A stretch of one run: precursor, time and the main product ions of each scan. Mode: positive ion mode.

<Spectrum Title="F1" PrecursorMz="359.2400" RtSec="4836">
<mz>341.357 342.308 299.191 301.214 317.189 247.161 271.040 123.057 313.342 314.278 297.133 213.059 269.140 255.175 224.142 287.190 135.031 331.348 316.138 275.226 263.252 296.130 323.097 227.074 237.193 107.072 211.095 324.153</mz>
<RelativeIntensity>100 42 30 20 19 17 17 15 12 12 10 9 9 8 7 7 7 7 7 7 6 6 6 6 6 6 6 6</RelativeIntensity>
</Spectrum>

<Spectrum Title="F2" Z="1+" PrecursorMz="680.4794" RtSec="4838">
<mz>662.493 663.552 624.543 627.101 644.886 486.896 606.517 645.713 568.449 635.554 608.554 622.466 617.832 623.408 620.208 552.429 395.686 477.524 567.183 621.142 577.468 603.623 535.497 561.450 599.609 464.379 550.586</mz>
<RelativeIntensity>100 33 28 18 10 9 9 7 7 6 6 5 5 5 5 4 3 3 3 3 3 3 2 2 2 2 2</RelativeIntensity>
</Spectrum>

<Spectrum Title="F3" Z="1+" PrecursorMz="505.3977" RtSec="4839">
<mz>487.319 447.263 445.257 488.259 417.236 460.340 406.337 251.163 283.063 269.208 123.039 459.492 373.238 311.168 363.170 253.122 469.428 446.320 488.897 418.272 432.393 345.392 448.354 431.361 299.165 496.770 391.341 339.176</mz>
<RelativeIntensity>100 27 21 15 14 9 9 8 7 7 7 7 6 6 6 5 5 5 5 5 5 5 5 5 5 4 4 4</RelativeIntensity>
</Spectrum>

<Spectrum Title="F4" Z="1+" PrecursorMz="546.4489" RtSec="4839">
<mz>447.294 529.421 528.395 486.271 448.205 511.460</mz>
<RelativeIntensity>100 17 15 3 3 2</RelativeIntensity>
</Spectrum>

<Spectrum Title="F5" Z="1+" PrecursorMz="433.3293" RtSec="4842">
<mz>275.093 289.082 141.066 127.072 320.907 322.916 85.120 293.134 415.347 307.176 148.972 99.118 416.297 210.939 319.032 373.314 345.160 321.946 208.995 397.184 323.870 414.441 289.735 303.287 239.139 375.288 83.089</mz>
<RelativeIntensity>100 86 65 58 56 37 31 27 24 21 18 15 8 6 6 5 4 4 4 3 3 3 3 3 2 2 2</RelativeIntensity>
</Spectrum>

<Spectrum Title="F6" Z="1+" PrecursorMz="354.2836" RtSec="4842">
<mz>103.034 175.022 337.220 336.398</mz>
<RelativeIntensity>100 71 33 8</RelativeIntensity>
</Spectrum>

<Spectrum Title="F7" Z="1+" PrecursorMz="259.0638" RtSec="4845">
<mz>241.142 242.159 199.160 217.075 156.805 203.227 201.058 177.065 189.111 231.173 185.121 175.143 211.103 227.205 137.163 109.063 224.095 153.042 213.216 216.154 200.092 184.114 149.105 195.079 141.094 223.094 143.053 180.161</mz>
<RelativeIntensity>100 62 55 51 21 18 15 14 14 13 9 9 8 8 7 7 7 7 6 6 6 5 5 5 4 4 4 4</RelativeIntensity>
</Spectrum>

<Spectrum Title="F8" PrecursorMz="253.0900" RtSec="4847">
<mz>168.983 108.926 211.030 132.962 126.937 195.035 116.968 235.167 150.973 100.112 123.080 217.158 109.101 195.100 179.067 211.153 150.956 123.117 235.202</mz>
<RelativeIntensity>100 42 22 15 12 7 6 4 4 4 3 3 3 3 3 2 2 2 2</RelativeIntensity>
</Spectrum>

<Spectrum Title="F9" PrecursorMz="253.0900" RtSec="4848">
<mz>210.998 235.147 195.037 193.020 217.120 168.961 207.185 59.056 236.099 179.093 197.161 175.150 153.122 151.051 177.117 111.152 225.230 137.062</mz>
<RelativeIntensity>100 56 23 15 11 9 8 6 5 4 4 3 3 3 3 2 2 2</RelativeIntensity>
</Spectrum>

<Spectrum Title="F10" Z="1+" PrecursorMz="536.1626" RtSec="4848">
<mz>299.061 281.050 149.044 344.975 415.035 167.055 359.027 221.083 225.042 341.017 223.062 326.964 100.112 239.094 417.854 147.065 283.029</mz>
<RelativeIntensity>100 74 62 35 17 16 13 13 9 9 8 7 6 6 5 3 3</RelativeIntensity>
</Spectrum>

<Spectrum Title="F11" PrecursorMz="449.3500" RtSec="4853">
<mz>150.026 149.023 109.101 123.116 100.112 151.148 137.132 123.080 95.085 431.428 361.306 431.321 203.221 179.113 165.165 151.027 109.067 318.312 238.029 355.832 388.959 296.720 267.205 134.113 116.083</mz>
<RelativeIntensity>100 82 75 68 67 54 50 46 42 41 38 36 35 34 34 33 31 30 29 29 27 27 26 26 26</RelativeIntensity>
</Spectrum>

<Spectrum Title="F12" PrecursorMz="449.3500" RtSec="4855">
<mz>291.091 431.367 290.143 141.047 142.035 289.206 309.140 308.223 449.343 99.097 85.087 389.364 143.074 100.138 413.295 433.091 432.241 391.181 361.303 307.251 149.013 403.363 165.149 430.389 335.267 123.092 405.294 333.284</mz>
<RelativeIntensity>100 96 93 79 63 44 37 32 32 27 24 20 20 16 15 14 12 11 11 9 8 6 6 6 5 5 5 5</RelativeIntensity>
</Spectrum>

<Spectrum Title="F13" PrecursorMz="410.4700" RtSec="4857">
<mz>410.473 392.246 216.931 393.216 350.297 374.289 100.136 351.210 323.275 375.291 364.366 123.058 369.094 353.166 322.247 365.301 237.223 349.211 352.179 311.223 368.208 394.191 310.343 312.216 325.122</mz>
<RelativeIntensity>100 10 8 6 3 1 1 1 1 1 1 1 1 1 1 1 1 1 1 1 1 1 1 1 1</RelativeIntensity>
</Spectrum>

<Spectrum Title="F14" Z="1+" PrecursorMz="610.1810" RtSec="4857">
<mz>355.068 285.008 221.083 299.061 149.044 239.094 281.050 400.983 283.262 415.035 418.994 344.975 100.112 167.055 266.997 225.042 311.293 373.078</mz>
<RelativeIntensity>100 34 28 21 16 15 14 12 10 9 8 6 4 4 4 3 2 2</RelativeIntensity>
</Spectrum>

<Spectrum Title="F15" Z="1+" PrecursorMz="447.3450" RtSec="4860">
<mz>289.074 141.063 307.147 99.073 148.930 287.690 431.149</mz>
<RelativeIntensity>100 69 34 16 5 3 3</RelativeIntensity>
</Spectrum>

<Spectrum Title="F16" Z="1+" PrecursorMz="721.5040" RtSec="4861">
<mz>184.072 185.076 100.111 195.096 414.959 392.180 137.057 458.794 686.356 240.038 699.421 140.057 410.483 246.056 131.930 232.049 142.815 212.758 190.899</mz>
<RelativeIntensity>100 16 9 6 6 6 5 5 5 5 5 5 5 4 4 4 4 4 4</RelativeIntensity>
</Spectrum>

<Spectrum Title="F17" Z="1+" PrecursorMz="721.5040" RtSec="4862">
<mz>703.724 661.541 184.017 704.750 702.812 663.554 633.400 623.564 647.702 591.519 659.282 485.485 533.481 578.751 621.556 325.278 457.291 477.829 676.575 433.277 677.714 531.401 645.380 597.518 595.496 503.367 455.162 267.075</mz>
<RelativeIntensity>100 83 40 39 30 25 23 20 20 20 19 19 18 18 15 15 15 14 14 14 13 13 12 12 12 11 11 10</RelativeIntensity>
</Spectrum>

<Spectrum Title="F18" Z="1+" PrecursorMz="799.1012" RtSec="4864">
<mz>781.742 739.653 780.760 740.673 184.068 711.661 741.642 738.635 756.668 605.264 755.696 762.907 411.187 429.209 603.687 754.781 658.788 763.582 714.438 657.633 547.421 725.518 617.060 639.418 571.493 753.797 497.487 637.499</mz>
<RelativeIntensity>100 67 53 34 24 21 20 17 17 16 13 12 11 10 10 9 9 9 9 9 9 8 8 8 8 8 8 8</RelativeIntensity>
</Spectrum>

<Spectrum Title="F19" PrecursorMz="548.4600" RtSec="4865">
<mz>530.507 531.443 449.408 488.252 491.244 448.279 489.264 490.255 529.607 418.295 503.403 475.573 513.378 460.361 493.364 306.193 474.674 512.365 417.126 305.028 502.511 492.763 471.242 507.311 518.753 341.324 435.480 506.270</mz>
<RelativeIntensity>100 48 36 32 24 23 19 17 15 14 13 13 11 10 10 9 9 9 8 8 7 6 6 5 5 5 5 5</RelativeIntensity>
</Spectrum>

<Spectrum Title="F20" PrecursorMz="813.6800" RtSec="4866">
<mz>183.967 795.752 628.596 753.715 754.825 795.077 755.738 796.687 683.502 673.539 631.017 739.562 627.626 777.693 728.378 752.117 551.789 783.727</mz>
<RelativeIntensity>100 54 23 8 8 7 5 4 4 4 3 3 3 3 2 2 2 2</RelativeIntensity>
</Spectrum>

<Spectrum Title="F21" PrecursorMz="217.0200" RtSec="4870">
<mz>199.067 157.104 173.071 155.069 175.923 158.023 175.081 159.062 111.091 171.122 185.186 200.130 123.122 161.097 174.133 189.135 198.238 96.096 129.054 147.177 122.133 163.044 187.186 155.928 133.103 181.102 117.016 135.163</mz>
<RelativeIntensity>100 69 66 61 60 40 23 21 13 11 11 10 6 6 6 5 5 4 4 4 4 4 3 3 3 3 2 2</RelativeIntensity>
</Spectrum>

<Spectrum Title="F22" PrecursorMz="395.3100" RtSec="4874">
<mz>377.316 335.194 359.301 337.188 123.083 151.093 378.213 349.347 109.140 165.063 351.369 193.158 111.140 137.058 307.213 125.144 281.034 333.298 191.167 179.223 321.223 319.236 235.286 277.249 353.419 293.251 139.073 249.233</mz>
<RelativeIntensity>100 21 16 13 11 11 10 9 9 8 8 7 7 6 6 6 6 5 5 5 5 4 4 4 4 4 4 3</RelativeIntensity>
</Spectrum>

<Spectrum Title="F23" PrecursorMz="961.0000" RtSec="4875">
<mz>943.926 925.860 942.816 902.986 756.737 899.003 872.907 926.638 944.637 826.132 706.780 883.760 952.332 901.655 661.613 945.309 841.546 571.271 912.738 880.697 873.863 779.049 820.693 291.181 812.835 876.489 899.657 757.676</mz>
<RelativeIntensity>100 49 38 12 10 10 8 6 5 5 5 5 5 4 4 4 4 4 4 4 4 4 4 4 4 4 4 4</RelativeIntensity>
</Spectrum>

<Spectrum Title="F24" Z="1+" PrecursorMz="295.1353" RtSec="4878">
<mz>237.098 277.198 235.143 207.010 249.183 259.171 149.167 267.199 123.139 137.154 263.198 278.290 219.120 276.296 159.134 241.296 253.222 179.068 221.078 181.136 235.977 165.164 239.209 177.073 191.193 223.111 209.122 183.089</mz>
<RelativeIntensity>100 96 15 14 10 9 8 7 6 6 6 6 5 5 5 5 5 4 4 4 4 4 3 3 3 3 3 3</RelativeIntensity>
</Spectrum>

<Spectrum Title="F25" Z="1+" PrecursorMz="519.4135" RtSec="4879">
<mz>501.435 459.301 502.375 461.291 445.276 420.402 483.498 371.240 431.371 255.228 503.197 387.249 457.402 281.079 475.347 484.353 474.460 443.326 195.179 460.217 327.218 313.242 403.324 447.383 253.203 510.794 425.310 269.238</mz>
<RelativeIntensity>100 33 24 23 18 11 10 9 9 9 9 8 8 8 7 7 7 7 7 7 6 6 6 5 5 5 5 5</RelativeIntensity>
</Spectrum>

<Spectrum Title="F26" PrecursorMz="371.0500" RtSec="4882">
<mz>355.072 329.021 259.147 353.234 195.003 241.066 129.023 146.997 295.032 311.233 354.286 268.333 283.062 325.290 106.127 255.232 110.984 313.207 312.251 209.124</mz>
<RelativeIntensity>100 63 36 26 14 12 11 9 8 7 7 6 5 3 3 3 3 2 2 2</RelativeIntensity>
</Spectrum>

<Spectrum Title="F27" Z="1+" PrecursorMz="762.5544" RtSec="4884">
<mz>100.112 184.073 551.326 607.389 495.264 185.076 663.452</mz>
<RelativeIntensity>100 65 15 11 8 3 3</RelativeIntensity>
</Spectrum>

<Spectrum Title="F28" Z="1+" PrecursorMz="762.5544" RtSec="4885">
<mz>663.508 184.050 607.388 744.745 664.571 745.773 577.638</mz>
<RelativeIntensity>100 13 9 6 3 3 2</RelativeIntensity>
</Spectrum>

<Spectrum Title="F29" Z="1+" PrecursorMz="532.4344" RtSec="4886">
<mz>515.414 514.414 433.327 475.469 474.365 473.234 497.463 415.352 444.388 420.363 496.466 472.306 403.317 516.436 253.096 300.242 329.247 490.464 347.334 455.407 179.085 458.392 491.503 418.300 481.249 350.344 402.380 427.422</mz>
<RelativeIntensity>100 50 31 9 7 7 7 6 5 5 5 5 4 4 4 3 3 3 3 3 3 3 3 3 3 3 3 3</RelativeIntensity>
</Spectrum>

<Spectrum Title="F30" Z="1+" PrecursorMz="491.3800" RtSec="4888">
<mz>473.357 431.348 474.431 403.269 455.235 435.272 450.095 433.396 392.299 417.362 255.214 445.401 391.117 446.360 483.057 333.199 447.364 379.177 293.265 329.146 459.324 361.298 195.051 309.185 429.361 389.344 269.162 181.067</mz>
<RelativeIntensity>100 30 18 16 13 13 12 11 9 9 9 8 7 7 6 6 5 5 5 5 4 4 4 3 3 3 3 3</RelativeIntensity>
</Spectrum>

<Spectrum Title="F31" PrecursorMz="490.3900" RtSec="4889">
<mz>391.206 472.351 473.371 445.403 430.493 455.102 432.344 454.295 449.738 471.703 402.290 431.382 416.277 448.355 458.439 433.435 141.160 405.140 427.264 392.072 290.228 482.224 462.337 435.202 183.137 194.905 436.824 389.906</mz>
<RelativeIntensity>100 98 79 49 26 25 19 17 15 13 13 11 10 10 9 8 8 7 7 7 6 6 6 5 5 5 5 5</RelativeIntensity>
</Spectrum>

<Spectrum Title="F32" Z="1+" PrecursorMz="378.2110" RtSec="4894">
<mz>360.289 360.245 109.101 123.080 100.112 164.105 131.069 97.065 101.059 95.085 138.093 207.136 346.099</mz>
<RelativeIntensity>100 77 73 68 66 65 62 55 50 42 39 34 34</RelativeIntensity>
</Spectrum>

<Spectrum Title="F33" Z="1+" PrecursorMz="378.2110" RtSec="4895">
<mz>360.271 361.197 359.290 343.222 318.196 315.221 96.949 115.040 320.056 99.086 319.039 342.218 113.033 123.108 248.076 140.910 195.062 333.255 95.084 301.239 155.115 304.250 265.160 362.153 279.122 272.206 185.108 221.053</mz>
<RelativeIntensity>100 51 25 22 21 13 13 12 12 11 11 11 11 10 9 8 7 7 6 6 6 6 5 5 5 5 5 5</RelativeIntensity>
</Spectrum>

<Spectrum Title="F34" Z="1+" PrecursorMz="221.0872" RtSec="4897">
<mz>118.983 221.086 161.030 179.041 104.968 116.968 102.952 132.999 90.952 160.926 136.994</mz>
<RelativeIntensity>100 47 41 18 13 10 6 5 4 3 2</RelativeIntensity>
</Spectrum>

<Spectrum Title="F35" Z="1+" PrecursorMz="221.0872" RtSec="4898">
<mz>203.094 160.962 179.064 175.149 165.207 163.109 177.085 151.161 193.071 147.085 185.104 137.072 119.042 133.014 204.064 149.038 123.165 124.957 139.110 113.111 162.013 99.091 111.123</mz>
<RelativeIntensity>100 30 21 15 15 14 11 10 9 8 6 6 6 6 6 5 5 3 3 3 3 2 2</RelativeIntensity>
</Spectrum>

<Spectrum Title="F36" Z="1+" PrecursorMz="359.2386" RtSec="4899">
<mz>341.182 342.261 299.155 317.142 211.085 285.118 313.290 271.159 255.190 314.212 300.801 237.141 197.036 315.310 137.111 281.236 287.227 123.029 217.126 296.159 165.183 324.192 212.058 302.213 149.116 231.159 295.191 100.103</mz>
<RelativeIntensity>100 59 43 32 29 21 20 19 19 16 14 14 14 12 11 11 11 11 11 10 10 10 8 8 7 7 7 7</RelativeIntensity>
</Spectrum>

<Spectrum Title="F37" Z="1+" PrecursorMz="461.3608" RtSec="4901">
<mz>149.023 255.118 387.169 100.112 137.056 329.155 123.041 101.115 269.135 167.032 195.098 181.084 183.060 164.214 195.031 277.704 169.883 146.096 140.122 225.895 103.056 107.961</mz>
<RelativeIntensity>100 13 9 9 5 5 5 5 5 4 4 3 3 3 3 3 3 3 3 2 2 2</RelativeIntensity>
</Spectrum>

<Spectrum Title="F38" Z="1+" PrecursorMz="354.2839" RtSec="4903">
<mz>103.034 175.020 337.210 336.393</mz>
<RelativeIntensity>100 74 31 8</RelativeIntensity>
</Spectrum>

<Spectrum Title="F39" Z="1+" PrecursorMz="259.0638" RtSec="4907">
<mz>241.182 242.183 217.148 199.226 156.952 175.193 185.141 215.019 201.145 213.122 187.060 203.193 171.172 189.200 163.180 161.090 122.908 214.138 227.143 198.143 218.024 137.061 145.177 128.969 193.123 153.132 101.081 197.187</mz>
<RelativeIntensity>100 45 37 30 20 19 15 11 10 10 9 8 7 7 6 6 6 6 5 5 5 4 4 3 3 3 3 3</RelativeIntensity>
</Spectrum>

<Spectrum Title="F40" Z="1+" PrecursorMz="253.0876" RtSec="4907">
<mz>168.983 108.926 132.963 211.030 126.937 116.968 100.112 195.035 150.973 109.101 95.085 195.099 123.080 235.166 149.132 179.067 123.117 211.152 137.096 177.127 217.158 193.020 150.955 193.123 235.146 121.101</mz>
<RelativeIntensity>100 70 22 19 12 8 7 7 5 4 4 4 4 3 3 3 3 3 3 3 3 2 2 2 2 2</RelativeIntensity>
</Spectrum>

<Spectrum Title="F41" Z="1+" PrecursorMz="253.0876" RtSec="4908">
<mz>210.982 235.156 195.035 193.113 217.168 169.067 59.087 207.216 197.193 123.086 236.112 225.158 179.079 153.128 177.164 100.132 175.120</mz>
<RelativeIntensity>100 59 24 12 11 10 8 7 5 5 5 3 3 3 3 3 2</RelativeIntensity>
</Spectrum>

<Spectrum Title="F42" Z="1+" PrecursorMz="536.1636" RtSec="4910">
<mz>299.061 281.050 149.044 344.975 415.035 167.055 359.028 221.084 341.017 223.063 225.042 326.964 239.094 100.112 417.855 147.065 355.070 283.030</mz>
<RelativeIntensity>100 77 67 36 18 15 13 10 9 9 9 8 7 6 5 4 3 2</RelativeIntensity>
</Spectrum>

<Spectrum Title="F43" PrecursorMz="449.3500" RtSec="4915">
<mz>150.026 109.101 123.116 149.022 100.112 95.086 431.308 111.116 151.148 361.261 97.101 389.222 413.365 147.116 310.344 196.208 184.793 100.966 293.740 98.866</mz>
<RelativeIntensity>100 95 95 72 59 53 52 52 42 40 39 39 36 35 34 34 31 30 30 28</RelativeIntensity>
</Spectrum>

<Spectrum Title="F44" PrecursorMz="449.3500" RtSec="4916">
<mz>291.179 431.298 290.181 141.048 142.085 309.211 289.079 308.174 389.300 99.079 143.159 432.299 86.106 391.381 413.367 403.339 433.169 307.151 149.971 148.982 361.371 333.314 405.449 387.388 421.341 373.432 404.374 375.332</mz>
<RelativeIntensity>100 95 91 79 66 40 39 30 25 20 18 17 17 14 13 10 10 10 8 7 7 5 5 4 4 3 3 3</RelativeIntensity>
</Spectrum>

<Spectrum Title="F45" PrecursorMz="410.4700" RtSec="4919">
<mz>392.290 216.971 393.261 350.306 369.188 100.082 351.382 374.310 352.310 323.216 375.211 365.297 368.259 325.173 280.317 364.276 353.280 122.981 309.248 283.142 278.264 295.159 310.212 307.210 394.217</mz>
<RelativeIntensity>100 84 51 21 14 14 13 13 11 9 8 7 7 6 6 6 5 5 5 5 5 5 4 4 4</RelativeIntensity>
</Spectrum>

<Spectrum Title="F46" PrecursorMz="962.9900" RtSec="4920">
<mz>944.865 945.824 904.900 902.818 927.942 311.313 658.604 878.296 919.320 779.298 617.188 758.951 875.067 623.643 575.435 903.921 926.886 935.208 634.973 600.046 486.556 932.742 929.969 771.834 663.588 931.701 674.439 905.733</mz>
<RelativeIntensity>100 86 42 35 32 22 14 13 13 13 12 12 12 11 11 10 10 9 9 9 9 9 9 9 8 8 8 8</RelativeIntensity>
</Spectrum>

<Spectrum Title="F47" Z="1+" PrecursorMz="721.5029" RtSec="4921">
<mz>184.072 185.076 100.112 181.083 214.998 194.961 234.796 689.581 203.150 651.616 239.275 340.853 193.993 214.187 429.469 411.799 153.122 412.008 268.304</mz>
<RelativeIntensity>100 15 13 9 6 6 6 6 6 6 5 5 5 5 5 5 5 5 5</RelativeIntensity>
</Spectrum>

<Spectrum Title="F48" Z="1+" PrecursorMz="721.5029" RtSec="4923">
<mz>661.598 703.563 647.537 591.413 704.548 702.951 485.424 633.648 623.646 575.495 549.307 559.410 675.586 184.105 533.441 589.636 597.729 665.515 355.202 517.454 605.612 677.589 465.332 621.510 253.113 663.600 563.399 521.495</mz>
<RelativeIntensity>100 95 22 20 20 20 17 17 17 15 14 14 14 12 12 12 12 11 10 9 9 8 8 8 8 8 8 8</RelativeIntensity>
</Spectrum>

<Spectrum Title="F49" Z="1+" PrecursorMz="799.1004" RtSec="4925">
<mz>781.688 739.515 780.689 740.764 184.028 429.087 525.498 657.746 763.151 711.481 769.046 667.435 755.775 605.151 741.657 724.985 725.708 651.555 627.522 687.580 742.821 683.737 617.366 756.699 411.040 782.794 427.121 714.202</mz>
<RelativeIntensity>100 70 61 43 21 18 16 16 15 15 14 13 13 12 11 11 10 10 10 9 9 9 8 8 8 8 8 8</RelativeIntensity>
</Spectrum>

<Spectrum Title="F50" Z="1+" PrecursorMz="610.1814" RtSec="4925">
<mz>285.009 355.069 221.083 149.044 299.061 281.050 400.983 239.094 283.262 418.993 344.975 266.998 167.055 100.112 255.230 225.041 415.037 311.294 268.978 147.066 326.965</mz>
<RelativeIntensity>100 75 52 47 42 32 26 26 25 17 16 13 10 7 6 6 5 4 3 3 3</RelativeIntensity>
</Spectrum>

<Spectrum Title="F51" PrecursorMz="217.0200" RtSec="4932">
<mz>199.124 157.133 173.077 175.954 155.145 175.137 158.036 161.150 200.057 129.067 171.117 181.117 133.063 135.163 147.163 115.121 185.181 183.082 176.946 95.090 121.120 159.112 114.143 188.151 119.152 155.971 198.201 93.130</mz>
<RelativeIntensity>100 96 89 84 56 34 20 18 13 12 11 11 9 9 8 8 7 7 7 6 6 5 4 4 3 3 3 3</RelativeIntensity>
</Spectrum>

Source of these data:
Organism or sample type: Mus musculus
MS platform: LTQ Orbitrap Velos
Material: lung
Treatment: mock infection (PBS)
Method: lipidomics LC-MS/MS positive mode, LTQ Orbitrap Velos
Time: 4 days
Study: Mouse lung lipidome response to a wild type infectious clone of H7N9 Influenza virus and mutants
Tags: omics, lipidomics, H7N9
Accession: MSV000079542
